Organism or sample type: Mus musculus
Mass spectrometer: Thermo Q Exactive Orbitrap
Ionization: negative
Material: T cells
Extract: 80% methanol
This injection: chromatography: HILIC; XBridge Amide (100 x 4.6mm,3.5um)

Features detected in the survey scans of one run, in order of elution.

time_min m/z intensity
10.16 127.9972 5.5e4
10.16 237.0613 4.1e4
10.16 146.1015 3.4e4
10.16 60.0198 2.9e4
10.19 131.0349 4.0e5
10.19 71.0139 3.0e5
10.19 133.0209 2.1e5
10.19 275.0214 1.7e5
10.19 133.0224 1.1e5
10.19 267.0354 1.0e5
10.19 613.1632 6.5e4
10.19 132.6932 4.5e4
10.19 190.0507 3.6e4
10.19 297.2434 3.3e4
10.19 295.1400 3.1e4
10.21 132.9735 2.3e5
10.21 177.0404 1.9e5
10.21 401.1300 5.5e4
10.21 318.0234 3.8e4
10.21 158.0612 3.3e4
10.21 302.0495 3.1e4
10.24 120.0382 3.0e5
10.24 308.0722 2.2e5
10.24 88.9372 2.0e5
10.24 132.9969 1.4e5
10.24 89.0151 1.4e5
10.24 133.0302 7.5e4
10.24 491.0849 7.2e4
10.24 219.9781 6.4e4
10.24 129.0324 6.0e4
10.24 150.0395 5.0e4
10.24 145.8601 4.2e4
10.24 169.9918 3.5e4
10.24 114.9985 3.1e4
10.27 116.0766 8.6e4
10.27 139.0148 4.8e4
10.27 163.0247 3.5e4
10.27 200.1291 3.3e4
10.27 187.0511 3.1e4
10.27 401.9907 2.6e4
10.27 92.0115 2.5e4
10.27 129.0948 2.4e4
10.30 156.0276 1.1e5
10.30 172.0017 9.6e4
10.30 513.0666 3.8e4
10.30 129.0162 3.0e4
10.30 234.0981 2.4e4
10.32 89.1127 3.0e5
10.32 344.0324 1.8e5
10.32 328.0584 1.7e5
10.32 68.0142 1.2e5
10.32 157.0869 1.1e5
10.32 112.0404 1.0e5
10.32 168.0277 9.9e4
10.32 146.2314 7.0e4
10.32 266.0046 6.1e4
10.32 96.0091 5.4e4
10.32 236.9877 4.6e4
10.32 191.0196 4.3e4
10.32 116.1058 4.3e4
10.32 110.0359 4.3e4
10.32 115.9413 3.9e4
10.32 229.0828 3.8e4
10.32 232.0822 2.5e4
10.35 102.0560 1.7e5
10.35 259.1085 1.6e5
10.35 89.0154 1.5e5
10.35 89.0340 1.2e5
10.35 146.0506 1.1e5
10.35 227.2015 9.6e4
10.35 164.0387 5.5e4
10.35 146.0929 4.8e4
10.35 281.9785 4.7e4
10.35 306.0945 4.5e4
10.35 169.0982 4.0e4
10.35 128.0190 3.8e4
10.35 62.0213 3.5e4
10.38 228.0489 2.0e5
10.38 123.0451 1.9e5
10.38 210.0883 1.5e5
10.38 244.0227 1.5e5
10.38 331.0549 1.0e5
10.38 116.0758 9.7e4
10.38 315.0808 9.7e4
10.38 293.0986 5.2e4
10.38 128.0420 4.5e4
10.38 353.0371 4.3e4
10.38 143.1077 3.3e4
10.38 118.9997 2.9e4
10.38 124.0018 2.3e4
10.41 204.0044 8.8e4
10.41 184.0017 6.7e4
10.41 103.0035 5.0e4
10.41 193.0715 4.6e4
10.41 149.0090 4.5e4
10.41 165.0785 2.7e4
10.41 173.0569 2.7e4
10.41 198.1134 2.3e4
10.44 132.0301 4.1e5
10.44 146.0651 3.4e4
10.44 250.0305 2.4e4
10.46 382.5505 1.5e5
10.46 130.0470 1.2e5
10.46 100.0039 8.7e4
10.46 128.0434 3.1e4
10.46 136.0073 2.9e4
10.46 294.0691 2.3e4
10.49 154.0873 4.7e4
10.49 77.0156 4.3e4
10.49 140.0716 2.6e4
10.49 100.0402 2.4e4
10.52 145.0618 3.8e5
10.52 94.9807 9.3e4
10.52 119.0303 4.6e4
10.52 165.0192 4.6e4
10.52 189.0669 2.8e4
10.52 146.9831 2.4e4
10.55 89.0338 1.1e5
10.55 292.0719 7.9e4
10.55 129.0325 6.1e4
10.55 90.0306 4.3e4
10.55 158.9115 3.2e4
10.55 176.0391 2.9e4
10.55 257.1616 2.6e4
10.58 130.0923 3.5e5
10.58 116.0756 1.0e5
10.58 141.0227 4.6e4
10.58 205.0724 4.0e4
10.58 92.9279 3.7e4
10.58 173.1183 3.0e4
10.58 157.0698 3.0e4
10.58 241.0118 2.5e4
10.58 181.0983 2.4e4
10.60 98.9667 2.4e5
10.60 242.0796 6.2e4
10.60 78.0350 4.3e4
10.60 152.0465 2.6e4
10.60 229.1191 2.4e4
10.60 135.8947 2.4e4
10.60 115.0764 2.3e4
10.63 175.0360 3.7e5
10.63 129.0194 2.2e5
10.63 89.0017 2.1e5
10.63 137.0356 1.5e5
10.63 126.9983 8.9e4
10.63 131.0928 7.8e4
10.63 89.0370 7.5e4
10.63 230.0071 3.1e4
10.63 136.9911 2.4e4
10.66 131.0350 3.6e5
10.66 116.0677 9.5e4
10.66 129.0507 6.1e4
10.66 214.0333 5.4e4
10.66 116.1049 4.6e4
10.66 155.0825 4.6e4
10.66 118.0759 3.9e4
10.66 118.9993 3.3e4
10.66 201.1131 3.1e4
10.66 199.1701 2.8e4
10.69 88.9359 2.4e5
10.69 130.2430 2.2e5
10.69 129.9306 1.3e5
10.69 89.0343 1.2e5
10.69 116.2029 7.4e4
10.69 130.1044 6.9e4
10.69 72.0092 6.4e4
10.69 186.0383 5.4e4
10.69 146.1016 4.0e4
10.69 189.0880 3.1e4
10.69 75.0281 3.1e4
10.69 192.0876 2.9e4
10.69 580.0472 2.8e4
10.69 128.9014 2.7e4
10.69 143.0825 2.4e4
10.69 118.8983 2.3e4
10.69 267.2325 2.3e4
10.72 89.1127 3.7e5
10.72 88.9373 1.4e5
10.72 128.0306 1.3e5
10.72 133.0100 7.0e4
10.72 189.0048 6.3e4
10.72 129.0608 6.0e4
10.72 145.0869 5.5e4
10.72 202.0122 5.1e4
10.72 383.1143 4.4e4
10.72 86.0250 4.2e4
10.72 115.9414 2.6e4
10.72 142.0410 2.4e4
10.75 117.0557 3.4e5
10.75 130.0825 3.3e5
10.75 120.0383 2.9e5
10.75 114.0196 2.7e5
10.75 128.0305 1.2e5
10.75 95.0251 1.0e5
10.75 132.0431 5.9e4
10.75 149.0470 5.5e4
10.75 204.9786 4.4e4
10.75 141.0123 4.4e4
10.75 176.0928 3.1e4
10.75 123.0087 3.0e4
10.75 146.9832 2.2e4
10.77 130.0823 3.3e5
10.77 229.0230 1.3e5
10.77 143.0713 1.0e5
10.77 116.0675 8.8e4
10.77 373.1004 4.9e4
10.77 285.0813 3.4e4
10.77 263.0996 3.0e4
10.77 301.0555 2.7e4
10.80 89.0478 1.9e5
10.80 213.0492 1.7e5
10.80 110.0247 9.4e4
10.80 167.0228 6.2e4
10.80 112.9372 5.7e4
10.80 90.0302 3.9e4
10.80 198.1497 2.7e4
10.80 78.9861 2.4e4
10.80 108.0455 2.3e4
10.83 130.1284 9.0e4
10.83 218.0667 3.1e4
10.83 191.0196 3.0e4
10.83 203.1036 2.7e4
10.83 158.9117 2.2e4
10.86 214.0485 4.6e5
10.86 91.0555 3.3e4
10.89 628.0586 1.6e5
10.89 644.0323 1.5e5
10.89 89.0341 1.3e5
10.89 152.0022 3.8e4
10.89 293.1755 3.6e4
10.89 90.0189 2.5e4
10.89 229.1190 2.3e4
10.91 174.0884 2.7e5
10.91 89.1124 2.6e5
10.91 130.2423 1.4e5
10.91 130.0469 1.2e5
10.91 131.0820 5.6e4
10.91 636.0456 4.2e4
10.91 67.3443 3.3e4
10.91 171.0410 3.1e4
10.91 124.0023 3.0e4
10.91 319.1302 2.8e4
10.91 140.8408 2.8e4
10.91 199.0977 2.7e4
10.91 118.0410 2.5e4
10.91 67.3432 2.4e4
10.91 187.0513 2.3e4
10.91 129.2094 2.2e4
10.94 89.0274 4.2e5
10.94 88.9362 2.9e5
10.94 89.0015 2.1e5
10.94 129.9311 1.6e5
10.94 88.9885 1.5e5
10.94 116.0760 9.4e4
10.94 99.0062 8.3e4
10.94 127.8829 5.6e4
10.94 92.9280 4.3e4
10.94 116.0773 4.0e4
10.94 303.5360 3.9e4
10.94 179.0826 3.3e4
10.94 184.0615 2.9e4
10.94 119.1707 2.9e4
10.94 118.8984 2.8e4
10.94 128.9016 2.7e4
10.94 92.0115 2.5e4
10.97 238.8916 9.2e4
10.97 147.0452 7.8e4
10.97 129.0514 5.1e4
11.00 110.9852 5.9e4
11.00 141.0110 5.1e4
11.00 130.9572 4.0e4
11.00 255.1349 3.2e4
11.00 135.8947 2.4e4
11.03 190.0507 3.5e4
11.03 77.0398 3.2e4
11.03 198.0748 2.3e4
11.06 89.0468 2.2e5
11.06 217.0296 1.2e5
11.06 243.0984 4.5e4
11.06 172.9578 3.0e4
11.06 141.0619 2.1e4
11.08 215.0327 3.8e5
11.08 119.0305 6.2e4
11.08 131.0542 3.5e4
11.08 171.1391 3.5e4
11.08 136.0074 3.4e4
11.08 185.1183 3.3e4
11.08 152.0645 3.2e4
11.08 187.0420 3.1e4
11.08 138.0308 3.1e4
11.08 116.0576 3.0e4
11.08 198.1499 3.0e4
11.08 130.0420 2.4e4
11.08 347.0594 2.3e4
11.08 332.0307 2.3e4
11.11 120.0383 3.6e5
11.11 141.0112 5.0e4
11.11 278.9289 2.9e4
11.11 161.0356 2.9e4
11.14 613.1422 7.2e4
11.14 267.2326 2.2e4
11.17 158.9948 2.0e5
11.17 178.9633 5.1e4
11.20 89.0477 2.1e5
11.20 130.1280 1.1e5
11.20 98.9558 6.3e4
11.22 269.0876 1.3e5
11.22 89.0337 1.3e5
11.22 128.0313 9.6e4
11.22 60.0199 3.3e4
11.22 134.0538 3.2e4
11.22 140.9718 2.3e4
11.25 89.1128 3.6e5
11.25 130.0824 3.3e5
11.25 156.9834 3.0e5
11.25 88.9362 2.9e5
11.25 130.2429 2.3e5
11.25 89.0022 2.2e5
11.25 131.0843 1.5e5
11.25 130.0477 1.3e5
11.25 156.9810 1.1e5
11.25 170.8925 4.8e4
11.25 195.0872 4.1e4
11.25 337.0544 3.8e4
11.25 194.9466 3.8e4
11.25 116.0787 3.7e4
11.25 125.0437 3.7e4
11.25 428.8467 3.6e4
11.25 213.0169 3.4e4
11.25 160.9495 3.3e4
11.25 303.0832 2.9e4
11.25 225.0613 2.4e4
11.25 215.1038 2.1e4
11.28 194.9370 3.7e5
11.28 156.7836 2.2e5
11.28 129.9309 1.8e5
11.28 222.0981 1.3e5
11.28 232.8928 9.3e4
11.28 157.0053 7.5e4
11.28 292.9140 7.2e4
11.28 156.9779 5.7e4
11.28 232.9204 4.3e4
11.28 143.0461 3.6e4
11.28 129.2095 3.4e4
11.28 184.9856 3.2e4
11.28 131.0663 3.2e4
11.28 129.0164 2.4e4
11.31 156.9841 4.3e5
11.31 157.0445 1.6e5
11.31 330.8700 1.2e5
11.31 162.9570 9.1e4
11.31 217.0119 6.8e4
11.31 114.9802 6.1e4
11.31 312.9324 5.5e4
11.31 548.8977 4.9e4
11.31 160.9929 4.8e4
11.31 212.1040 4.3e4
11.31 97.9770 4.3e4
11.31 144.0415 3.8e4
11.31 240.9522 3.2e4
11.31 132.0666 2.7e4
11.31 108.0455 2.6e4
11.31 199.0976 2.3e4
11.34 156.9962 3.4e5
11.34 294.9029 1.2e5
11.34 137.9963 8.8e4
11.34 221.0665 8.2e4
11.34 328.9004 8.0e4
11.34 284.9782 7.4e4
11.34 354.9245 7.2e4
11.34 452.9012 7.1e4
11.34 149.0648 6.5e4
11.34 108.9018 6.5e4
11.34 212.9571 6.2e4
11.34 157.0034 4.8e4
11.34 330.8982 4.2e4
11.34 116.1053 4.0e4
11.34 172.0016 3.7e4
11.34 182.0571 3.7e4
11.34 698.0824 3.6e4
11.34 256.9469 3.4e4
11.34 89.0380 3.4e4
11.37 310.9342 3.4e5
11.37 157.1971 3.0e5
11.37 88.9372 2.0e5
11.37 450.9219 2.0e5
11.37 156.7861 1.8e5
11.37 603.0041 1.6e5
11.37 129.9329 1.4e5
11.37 157.0420 1.3e5
11.37 123.0281 1.2e5
11.37 156.9684 1.1e5
11.37 408.9115 1.1e5
11.37 143.9704 1.1e5
11.37 416.0222 9.0e4
11.37 392.8802 8.2e4
11.37 130.0702 8.1e4
11.37 226.0122 7.7e4
11.37 227.0326 6.3e4
11.37 139.9755 6.2e4
